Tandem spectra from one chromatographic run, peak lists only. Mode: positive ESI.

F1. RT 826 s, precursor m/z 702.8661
Product m/z: 158.964 185.109 226.953 228.953 244.943 334.282 337.174 362.926 698.992 699.899
I: 18.3 6.6 100.0 5.7 6.2 6.2 5.7 18.7 8.7 5.5

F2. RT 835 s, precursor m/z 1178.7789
Product m/z: 226.952 296.100 362.931 430.908 498.908 540.901 566.886 634.880 634.938 702.863
I: 100.0 12.6 54.0 41.8 21.7 15.3 39.2 20.2 13.9 19.9

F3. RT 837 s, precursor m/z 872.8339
Product m/z: 129.986 158.965 226.953 239.097 264.943 265.970 330.240 362.928 430.957 566.887
I: 16.4 22.3 100.0 14.0 14.0 23.8 16.7 23.5 17.3 25.0

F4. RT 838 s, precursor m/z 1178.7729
Product m/z: 226.950 227.023 294.940 362.927 430.918 498.889 566.882 568.885 634.872 702.886
I: 100.0 11.8 14.1 24.9 29.5 30.1 24.7 10.8 13.3 13.0

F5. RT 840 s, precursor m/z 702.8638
Product m/z: 105.955 158.966 191.059 226.953 227.956 230.981 362.928 430.919 669.966 701.021
I: 6.7 45.5 6.2 100.0 12.1 9.7 10.7 6.8 5.4 5.1

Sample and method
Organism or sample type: Psychotria gracilenta
Instrument: impact
Preparation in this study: Plant extracts analysed at 10x, 20x or 100x dilution by LC-MS/MS on a Bruker impact QTOF.
Dose: 10x dilution
Material: plant extract
Dataset: Psychotria Plant Extracts
Keywords: Psychotria, Plant
